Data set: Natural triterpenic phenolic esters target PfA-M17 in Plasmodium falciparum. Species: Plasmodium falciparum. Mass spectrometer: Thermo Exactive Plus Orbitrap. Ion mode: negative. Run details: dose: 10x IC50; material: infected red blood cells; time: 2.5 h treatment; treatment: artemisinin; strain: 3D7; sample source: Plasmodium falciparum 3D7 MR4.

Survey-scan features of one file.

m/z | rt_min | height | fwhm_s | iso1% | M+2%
401.258 | 20.52 | 5.8e5 | 9 | - | -
356.281 | 20.52 | 4.6e5 | 6 | - | -
457.291 | 20.53 | 5.3e5 | 5 | - | -
307.239 | 20.54 | 9.9e5 | 6 | - | -
375.266 | 20.55 | 2.8e6 | 6 | 25 | -
526.460 | 20.55 | 6.3e5 | 12 | - | -
535.376 | 20.55 | 5.6e5 | 6 | 35 | -
298.239 | 20.55 | 1.4e6 | 7 | 17 | -
354.266 | 20.56 | 4.8e6 | 6 | 21 | -
320.224 | 20.56 | 1.7e6 | 6 | 21 | -
429.370 | 20.56 | 5.3e5 | 7 | - | -
389.282 | 20.57 | 6.6e5 | 7 | 31 | -
302.234 | 20.58 | 3.9e6 | 5 | 17 | -
416.266 | 20.58 | 1.3e6 | 7 | 20 | -
477.334 | 20.58 | 9.5e5 | 6 | 27 | -
366.265 | 20.58 | 6.4e5 | 34 | - | -
405.313 | 20.58 | 5.5e5 | 37 | - | -
346.260 | 20.59 | 4.1e6 | 6 | 19 | -
346.203 | 20.59 | 1.7e6 | 8 | 22 | -
333.240 | 20.59 | 4.8e5 | 5 | - | -
523.376 | 20.60 | 3.9e6 | 6 | 30 | 5
309.175 | 20.60 | 1.3e6 | 5 | 18 | -
454.330 | 20.60 | 8.2e5 | 6 | - | -
491.350 | 20.60 | 5.7e5 | 8 | - | -
316.250 | 20.61 | 1.0e6 | 5 | 20 | -
331.240 | 20.61 | 5.7e5 | 6 | - | -
385.344 | 20.62 | 3.6e6 | 5 | 25 | -
349.250 | 20.62 | 2.4e6 | 6 | 22 | -
269.213 | 20.62 | 7.8e5 | 6 | - | -
447.361 | 20.62 | 6.8e5 | 12 | 26 | -
370.260 | 20.63 | 2.2e6 | 6 | 21 | -
476.386 | 20.63 | 1.3e6 | 6 | 29 | -
254.249 | 20.63 | 9.8e5 | 5 | - | -
353.318 | 20.63 | 9.0e5 | 7 | 23 | -
511.376 | 20.63 | 6.3e5 | 20 | 32 | -
403.238 | 20.64 | 5.9e5 | 7 | - | -
427.282 | 20.65 | 4.6e6 | 6 | 23 | -
383.292 | 20.65 | 2.1e6 | 16 | - | -
389.258 | 20.65 | 1.6e6 | 6 | 18 | 31
452.387 | 20.65 | 1.6e6 | 6 | 27 | -
422.292 | 20.65 | 1.0e6 | 6 | 27 | -
252.161 | 20.65 | 9.5e5 | 6 | - | -
279.233 | 20.65 | 8.6e5 | 10 | 21 | -
333.255 | 20.65 | 4.7e5 | 19 | - | -
440.314 | 20.65 | 4.7e5 | 6 | - | -
483.345 | 20.66 | 4.7e6 | 7 | 29 | 4
441.334 | 20.66 | 2.3e6 | 6 | 24 | -
419.293 | 20.66 | 1.9e6 | 12 | 21 | -
321.255 | 20.66 | 6.8e5 | 5 | - | -
443.313 | 20.66 | 6.7e5 | 8 | 30 | -
410.292 | 20.66 | 5.7e5 | 6 | - | -
279.164 | 20.66 | 4.7e5 | 5 | - | -
415.318 | 20.67 | 4.1e6 | 8 | 24 | -
348.255 | 20.67 | 2.3e6 | 6 | 21 | -
321.219 | 20.67 | 6.6e5 | 7 | - | -
361.263 | 20.68 | 3.2e6 | 5 | 18 | 30
325.287 | 20.68 | 2.6e6 | 5 | 22 | -
355.297 | 20.68 | 1.9e6 | 7 | 20 | -
391.274 | 20.68 | 1.1e6 | 7 | 19 | 27
413.339 | 20.68 | 1.0e6 | 5 | 23 | -
445.308 | 20.68 | 8.8e5 | 6 | 22 | -
388.227 | 20.68 | 7.5e5 | 5 | - | -
325.185 | 20.68 | 7.2e5 | 12 | - | -
537.392 | 20.68 | 6.5e5 | 12 | 28 | -
456.426 | 20.69 | 7.0e5 | 10 | - | -
440.302 | 20.69 | 5.7e5 | 6 | - | -
386.292 | 20.70 | 3.8e6 | 6 | 22 | -
346.241 | 20.70 | 5.3e5 | 5 | - | -
296.223 | 20.71 | 4.7e6 | 6 | 19 | -
465.334 | 20.71 | 2.3e6 | 7 | 29 | -
415.354 | 20.71 | 4.7e5 | 11 | - | -
251.166 | 20.71 | 4.7e5 | 5 | - | -
455.423 | 20.71 | 2.3e6 | 11 | - | -
453.370 | 20.71 | 1.3e6 | 13 | 29 | -
311.169 | 20.71 | 1.2e6 | 8 | 18 | -
373.271 | 20.72 | 1.0e6 | 7 | 23 | -
492.407 | 20.72 | 5.2e5 | 6 | - | -
368.329 | 20.73 | 5.2e5 | 6 | - | -
302.234 | 20.74 | 2.4e6 | 5 | 17 | -
277.181 | 20.74 | 2.1e6 | 6 | 19 | -
357.240 | 20.74 | 2.1e6 | 6 | 21 | -
379.297 | 20.74 | 8.8e5 | 14 | 25 | -
596.574 | 20.74 | 6.8e5 | 7 | 33 | -
439.355 | 20.74 | 4.9e5 | 10 | - | -
466.366 | 20.75 | 1.2e6 | 5 | 26 | -
439.282 | 20.75 | 1.1e6 | 5 | 24 | -
379.261 | 20.75 | 1.1e6 | 6 | 24 | -
353.201 | 20.75 | 7.6e5 | 5 | - | -
459.300 | 20.75 | 7.5e5 | 14 | 26 | -
421.381 | 20.75 | 7.1e5 | 15 | 26 | -
404.306 | 20.75 | 6.5e5 | 6 | - | -
424.355 | 20.75 | 5.6e5 | 6 | - | -
355.269 | 20.75 | 5.1e5 | 6 | - | -
536.408 | 20.75 | 4.8e5 | 14 | - | -
451.355 | 20.77 | 6.9e5 | 11 | 29 | -
399.323 | 20.78 | 4.4e6 | 15 | 25 | -
271.228 | 20.78 | 9.3e5 | 5 | - | -
384.296 | 20.78 | 5.4e5 | 15 | - | -
262.181 | 20.79 | 2.7e6 | 4 | 15 | -
256.192 | 20.79 | 1.8e6 | 5 | 15 | -
